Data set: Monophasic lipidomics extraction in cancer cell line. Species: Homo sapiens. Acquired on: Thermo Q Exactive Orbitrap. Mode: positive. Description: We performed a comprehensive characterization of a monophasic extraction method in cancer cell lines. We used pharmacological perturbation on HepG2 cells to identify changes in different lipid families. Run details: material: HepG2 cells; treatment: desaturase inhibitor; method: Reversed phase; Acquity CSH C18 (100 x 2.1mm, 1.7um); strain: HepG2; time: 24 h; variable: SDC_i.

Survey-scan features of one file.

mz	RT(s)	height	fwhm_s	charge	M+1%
399.3264	767	2.5e5	6	1	33
678.6770	767	3.0e6	5	1	50
769.6329	767	6.7e5	7	1	54
765.7813	767	6.4e5	5	1	59
265.1438	767	5.2e5	146	-	-
950.7970	767	3.2e5	8	-	-
700.6588	767	3.1e5	4	1	53
779.7975	767	3.1e5	5	1	54
655.5673	768	1.4e6	5	1	45
660.6662	768	7.9e5	5	1	50
740.7139	768	3.2e5	4	1	56
303.2259	769	2.4e5	96	-	-
848.7719	770	6.9e5	7	1	57
814.6933	770	2.3e5	13	1	54
764.6776	770	2.9e6	8	1	54
834.7559	770	1.7e6	6	1	59
809.5447	770	8.7e5	3	1	45
787.5628	770	3.9e5	3	1	54
929.5037	770	3.7e5	3	1	51
754.7094	770	3.6e5	3	1	47
711.6414	770	2.8e5	3	-	-
769.5534	770	2.7e5	4	1	52
962.8754	770	2.5e5	3	-	-
795.6491	770	2.5e5	13	1	52
689.5856	770	2.3e5	3	1	46
612.5578	774	3.9e5	21	1	41
841.7477	774	3.5e5	3	2	129
995.3335	774	2.5e5	4	1	88
994.3325	774	2.4e5	4	-	-
866.7817	776	2.2e5	7	1	65
732.5552	776	5.7e5	39	-	-
894.8126	776	2.6e5	10	1	58
892.7970	777	2.6e5	18	1	65
547.4736	777	9.7e5	7	1	39
1128.3190	778	2.4e6	4	1	111
790.6937	778	2.2e6	10	1	57
860.7720	778	7.5e5	9	1	59
733.5588	778	2.5e5	27	-	-
761.5901	778	5.4e5	25	-	-
786.6025	778	4.9e5	24	1	47
758.5709	778	2.9e5	39	1	48
575.5049	779	1.0e6	11	1	39
680.6929	780	1.8e6	5	1	51
886.7879	780	3.8e5	15	1	64
767.7979	780	2.5e5	4	1	58
816.7091	780	1.4e6	24	1	61
760.5865	780	1.2e6	38	-	-
837.8397	780	5.1e5	4	1	59
750.7348	780	4.3e5	4	1	53
732.7245	780	3.2e5	5	1	50
851.8549	780	2.4e5	4	1	61
734.5703	780	2.2e5	25	-	-
840.7092	781	4.1e6	5	1	60
910.7873	781	9.8e5	5	1	63
924.8036	781	2.6e5	5	1	73
845.6641	781	2.6e5	5	1	62
573.4891	782	7.6e5	7	1	38
726.6622	782	5.3e5	5	1	49
934.8820	782	2.9e5	5	1	71
866.7250	782	3.2e6	7	1	65
752.6779	782	1.4e6	6	1	53
936.8039	782	7.7e5	7	1	68
724.7193	782	5.6e5	5	1	48
822.7562	782	4.8e5	8	1	58
863.8557	783	9.1e5	5	1	60
776.7507	783	7.0e5	5	1	56
877.8710	783	4.1e5	5	1	64
778.6937	784	9.3e5	11	1	56
601.5207	785	4.1e5	10	1	46
963.8813	785	2.4e5	13	1	79
969.8374	786	8.7e5	5	1	68
962.8192	787	3.2e5	8	1	70
849.7758	787	2.5e5	10	-	-
892.7409	787	1.2e6	9	1	67
599.5050	787	2.9e5	7	1	41
995.8531	787	2.5e5	6	1	69
724.6833	790	2.3e5	6	1	45
878.2573	790	4.4e5	3	2	158
698.6672	793	3.0e5	5	1	47
950.8010	795	2.5e6	5	1	66
863.6927	795	2.0e6	4	1	77
949.8025	795	2.0e6	5	-	-
885.6734	795	1.6e6	4	1	66
382.8663	795	8.1e5	11	-	-
907.7291	795	7.9e5	5	1	68
965.8171	795	4.2e5	5	1	50
964.8118	795	4.1e5	4	-	-
954.7579	795	3.5e5	5	1	71
901.6467	795	3.3e5	4	1	61
922.7670	795	3.3e5	5	1	66
600.8030	795	3.2e5	10	-	-
909.7494	795	2.5e5	5	1	31
847.6799	795	2.5e5	6	1	62
502.8256	795	2.4e5	10	-	-
480.8439	796	2.2e5	11	-	-
968.7703	797	6.8e5	4	1	72
745.6325	797	1.3e6	3	1	51
776.7496	797	1.0e6	5	1	57
863.8539	797	8.8e5	5	1	63
877.8698	797	7.2e5	5	1	62
824.7728	797	6.2e5	4	1	63
994.7858	797	3.7e5	5	1	84
776.6788	797	2.2e5	4	1	51
771.6476	798	3.4e6	5	1	54
810.7540	798	2.0e6	4	1	58
854.7224	798	3.4e5	5	1	53
782.7241	798	3.1e5	5	1	61
841.8022	798	2.5e5	4	1	65
850.7855	799	2.0e6	8	1	61
771.7231	799	1.6e6	4	1	54
889.8693	799	1.5e6	4	1	62
808.7394	799	1.1e6	7	1	58
787.6233	799	7.6e5	5	1	61
903.8849	799	6.5e5	4	1	59
790.7650	799	4.0e5	4	1	60
784.7546	799	2.7e5	5	1	56
495.4412	799	2.5e5	9	-	-
802.7645	799	1.9e6	4	1	57
822.7546	799	5.8e5	7	1	58
797.6630	800	1.9e6	14	1	51
738.7333	800	3.1e5	5	1	55
549.4883	800	5.3e5	8	1	34
521.4567	800	4.2e5	8	1	35
575.5037	801	4.5e6	7	1	42
849.7732	801	3.3e5	11	-	-
881.7417	801	2.7e5	4	-	-
547.4724	802	3.9e5	7	1	43
828.7801	802	2.3e5	8	1	56
868.7384	802	4.3e6	7	1	60
842.7227	802	2.3e6	8	1	55
880.7380	802	4.1e5	5	-	-
938.8175	802	3.6e5	7	1	69
706.7076	802	3.3e5	5	1	48
603.5346	802	2.7e5	9	1	46
877.8048	803	1.1e6	26	-	-
834.7553	803	8.9e5	11	1	57
918.7552	803	8.5e5	7	1	64
778.7653	803	6.1e5	5	1	56
813.6372	803	6.0e5	12	1	55
848.7703	803	5.7e5	11	-	-
906.7542	803	4.6e5	8	1	70
804.7077	804	7.4e5	10	1	61
830.7230	805	8.2e5	11	1	64
894.8081	805	2.2e5	10	1	62
601.5194	805	1.7e6	7	1	43
915.7645	805	1.1e6	3	2	118
915.2644	805	5.7e5	4	-	-
573.4881	805	2.2e5	6	1	45
888.8014	806	3.4e6	11	1	63
860.7711	806	6.8e5	10	1	54
874.7860	807	3.4e5	13	1	60
840.6558	807	2.9e5	12	-	-
367.3359	807	3.7e6	5	1	30
754.6927	808	2.3e6	4	1	49
970.7859	808	1.3e6	5	1	73
944.7702	808	1.3e6	4	1	63
824.7694	808	4.7e5	5	1	58
996.8013	808	3.4e5	5	-	-
759.6479	808	2.9e5	10	1	45
892.7948	808	2.4e5	13	1	68
839.6523	809	4.9e5	12	-	-
823.6787	810	2.1e6	10	1	53
914.8172	811	1.5e6	12	1	64
865.6682	811	3.4e5	20	1	56
865.8699	812	1.9e6	4	1	62
938.8169	812	1.8e6	4	1	67
778.7655	812	1.7e6	4	1	56
879.8852	812	1.0e6	4	1	67
952.8329	812	7.4e5	4	1	66
856.7388	812	5.6e5	14	1	63
910.7850	812	4.3e5	5	1	57
873.6944	813	2.4e6	4	1	62
964.8327	813	1.8e6	6	1	67
978.8486	813	7.4e5	6	1	63
889.6682	813	5.9e5	4	1	60
708.7226	813	3.1e5	4	1	46
899.7097	814	2.8e6	6	1	62
891.8853	814	2.4e6	4	1	62
804.7810	814	2.4e6	5	1	58
905.9004	814	1.4e6	4	1	68
915.6837	814	7.2e5	6	1	61
936.8022	814	4.3e5	6	1	74
770.7063	814	2.4e6	5	1	54
705.5828	814	1.3e6	5	1	49
683.6002	814	1.3e6	5	1	41
742.6755	814	2.8e5	5	1	55
752.7494	814	2.6e5	5	1	63
785.6639	815	1.2e6	7	1	51
784.7218	815	7.1e5	6	1	55
941.6992	815	2.9e5	9	1	64
801.6379	815	2.2e5	6	1	54
996.8015	815	5.7e5	4	1	67
811.6794	816	1.2e6	9	1	55
926.7289	816	7.5e5	9	-	-
365.3205	816	3.8e5	5	1	32
827.6536	816	2.3e5	10	1	61
990.8487	816	5.5e5	11	1	74
249.2536	816	3.2e5	22	-	-
1004.8648	816	2.7e5	10	1	68
925.7256	818	1.2e6	9	-	-
474.8259	818	2.4e5	12	-	-
382.8658	819	9.3e5	11	-	-
262.9069	819	7.2e5	13	-	-
952.2744	819	6.3e5	4	2	165
600.8023	819	3.6e5	7	-	-
452.8441	819	2.3e5	14	-	-
301.1410	819	7.6e5	19	1	17
480.8433	819	2.5e5	8	-	-
849.6947	820	1.5e6	19	1	58
837.6949	820	8.4e5	9	1	59
951.7421	820	4.2e5	7	1	40
409.3831	820	4.0e5	5	1	35
502.8251	820	3.0e5	9	-	-
622.7841	820	2.2e5	8	-	-
413.2663	820	2.6e5	17	1	29
946.7859	822	2.8e6	9	1	70
1016.8650	822	2.4e5	8	-	-
688.6035	823	9.8e5	4	1	55
928.8328	823	9.0e5	7	1	66
940.8328	824	2.0e6	6	1	67
966.8482	824	1.4e6	5	1	71
575.5034	824	1.3e6	15	-	-
954.8477	824	7.1e5	6	1	64
980.8628	824	5.1e5	6	1	75
938.8178	824	3.3e5	5	1	58
875.7101	824	1.4e6	11	1	61
901.7253	824	1.1e6	12	-	-
912.8013	824	3.9e5	6	1	62
891.6839	824	3.7e5	7	1	56
900.8000	824	3.2e5	8	1	46
917.7017	824	2.9e5	11	1	70
858.7546	825	3.9e6	8	1	62
891.8846	825	1.3e6	4	1	62
603.5348	825	8.9e5	7	1	44
905.9007	825	6.0e5	5	1	71
996.8024	825	5.0e5	4	1	72
917.8985	825	5.0e5	5	1	67
708.6647	825	3.6e5	4	1	59
863.7103	825	3.0e5	9	-	-
792.7797	825	2.4e5	4	1	60
879.8858	825	2.3e5	4	1	57
804.7811	826	1.7e6	5	1	63
998.8153	826	6.1e5	5	1	65
601.5200	826	5.9e5	6	1	40
786.7714	826	3.0e5	4	1	62
908.7695	827	3.8e6	4	1	61
882.7532	827	2.2e6	4	1	69
934.7859	827	1.7e6	5	1	70
830.7969	827	8.6e5	6	1	61
859.8606	827	3.7e5	4	1	73
490.4984	827	2.6e5	4	-	-
913.7261	827	2.4e5	4	-	-
838.7844	827	4.8e6	5	1	55
815.6530	827	2.4e6	7	1	50
773.6645	827	1.8e6	4	1	50
852.8009	827	1.4e6	5	1	60
837.7729	827	1.2e6	8	-	-
577.5192	827	7.8e5	11	1	38
516.5135	827	3.9e5	4	1	49
789.6392	827	3.1e5	5	1	75
1039.6002	827	2.2e5	9	-	-
521.4563	828	1.7e6	7	-	-
850.7841	828	1.6e6	5	1	57
495.4409	828	1.2e6	5	1	37
919.6353	828	9.8e5	8	1	61
795.3137	828	3.5e5	5	3	226
796.8071	828	3.1e5	4	-	-
777.7021	828	2.5e5	6	1	71
795.2988	829	2.6e5	6	-	-
794.1334	829	2.4e5	7	1	58
549.4877	830	2.2e6	9	1	42
989.7804	830	1.2e6	3	2	115
989.2779	830	6.0e5	3	-	-
522.4601	830	5.5e5	7	-	-
804.7173	830	2.4e5	8	-	-
841.6675	831	2.9e6	9	1	61
946.7828	831	2.0e6	4	1	59
972.8016	831	1.3e6	4	1	74
547.4722	831	9.5e5	7	1	37
902.7288	831	7.3e5	12	-	-
1065.6109	831	4.1e5	8	1	70
945.6508	832	1.5e6	9	1	52
732.5988	832	7.0e5	5	1	40
576.5065	832	5.2e5	15	-	-
806.7980	832	4.9e5	4	-	-
820.1184	832	3.8e5	9	2	83
1024.8290	832	3.5e5	7	1	71
734.7414	832	2.2e5	4	-	-
523.4724	832	1.1e6	9	1	48
803.7108	832	2.8e5	8	-	-
930.8470	834	5.0e6	19	1	67
369.3512	834	2.6e6	5	1	29
902.8157	834	1.2e6	11	-	-
929.8337	834	4.2e5	10	-	-
829.7285	834	3.7e5	9	1	58
960.8005	834	2.8e5	12	1	61
846.1116	834	2.5e5	5	2	81
867.6824	835	2.1e6	10	1	69
971.6664	835	1.2e6	9	1	63
1091.6250	835	3.6e5	10	1	71
787.6786	836	5.1e5	5	1	71
249.2533	836	3.8e5	18	-	-
1117.6417	836	2.5e5	7	1	78
893.6987	837	1.3e6	17	1	64
852.7989	837	1.3e6	8	1	61
367.3352	837	8.1e5	5	1	27
520.5086	837	3.7e5	21	-	-
884.7685	838	3.5e6	12	1	57
997.6827	838	7.3e5	9	1	63
889.7266	838	3.1e5	6	1	69
915.7441	838	2.9e5	14	-	-
910.7847	838	3.3e6	14	1	68
806.7955	838	1.8e6	4	1	54
893.8993	838	1.1e6	4	1	67
907.9138	838	6.8e5	4	1	65
1077.9283	838	5.6e5	7	1	63
959.8654	838	2.5e5	6	1	42
573.4875	838	2.3e5	10	-	-
992.8625	839	4.5e6	5	1	71
966.8464	839	3.9e6	4	1	63
1006.8780	839	2.1e6	5	1	72
980.8623	839	1.7e6	4	1	64
832.8118	839	1.2e6	5	1	62
917.6988	839	1.0e6	5	1	63
919.9144	839	7.2e5	5	1	68
1032.8940	839	6.7e5	5	1	69
969.7285	839	5.6e5	5	1	62
1021.6832	839	4.5e5	4	1	63
978.8452	839	3.7e5	6	1	67
898.8757	839	3.2e5	7	-	-
897.8648	839	3.0e5	3	-	-
898.6900	839	2.5e5	4	-	-
901.7244	840	5.1e6	5	1	62
953.7550	840	2.3e6	6	1	67
943.7134	840	1.4e6	5	1	70
1018.8785	840	1.4e6	5	1	78
964.8301	840	9.2e5	5	1	58
1047.6995	840	7.1e5	5	1	63
933.9303	840	4.4e5	5	1	79
1025.8961	840	3.6e5	5	1	69
897.6804	840	2.7e5	3	-	-
990.8492	840	2.6e5	5	1	78
1073.7154	840	2.2e5	5	1	73
975.8185	841	1.7e6	16	-	-
1051.9122	841	9.1e5	6	1	73
1026.2921	841	7.7e5	4	2	183
813.6948	842	3.5e6	6	1	56
933.6517	842	3.7e5	7	1	63
535.4721	842	3.2e5	5	1	42
829.6692	842	6.5e5	6	1	51
894.8062	842	5.5e5	4	1	80
664.6033	842	3.2e5	8	1	54
563.5033	842	2.9e5	7	1	44
868.7932	842	2.7e5	4	1	70
1121.9989	842	2.3e5	224	-	-
839.7101	843	5.3e6	8	1	56
974.8154	843	1.9e6	18	-	-
577.5192	843	1.1e6	6	1	47
962.8161	843	1.0e6	8	1	71
921.8284	843	2.7e5	5	-	-
855.6839	843	9.4e5	8	1	73
959.6665	843	4.6e5	9	1	71
882.7034	843	4.0e5	9	-	-
931.7581	844	2.4e5	3	-	-
956.8598	845	3.6e6	8	1	52
955.8475	845	3.3e6	4	-	-
764.5737	845	4.9e5	21	-	-
960.8013	845	3.4e5	4	1	75
1025.9296	845	2.3e5	3	1	47
1000.8327	846	6.1e5	14	1	82
860.6839	846	2.6e5	9	-	-
865.7254	846	3.3e6	9	1	64
881.6989	846	6.7e5	9	-	-
985.6836	846	3.5e5	9	1	63
690.6187	847	1.9e6	5	1	53
891.7412	847	1.4e6	6	1	65
730.5832	847	3.6e5	4	1	56
907.7141	847	2.9e5	6	1	55
941.7570	847	2.3e5	12	-	-
369.3515	848	3.6e6	5	1	29
716.6343	848	8.3e5	4	1	53
365.3203	848	7.5e5	4	1	31
382.8656	848	5.2e5	7	-	-
301.1407	848	5.1e5	18	-	-
262.9067	848	3.8e5	9	-	-
929.7559	848	4.8e6	5	1	68
955.7722	848	1.4e6	5	1	70
945.7300	848	8.8e5	5	1	72
1020.8947	848	8.7e5	9	1	71
966.8480	848	6.4e5	4	1	66
1049.7139	848	5.0e5	4	1	67
1034.9088	848	3.3e5	6	1	86
971.7458	848	2.7e5	4	1	64
968.8629	849	3.9e6	10	1	72
994.8791	849	3.0e6	5	1	68
982.8791	849	1.8e6	6	1	72
1008.8948	849	1.3e6	5	1	76
919.7153	849	1.2e6	6	1	68
1023.6986	849	6.2e5	4	1	63
941.8363	849	5.0e5	8	-	-
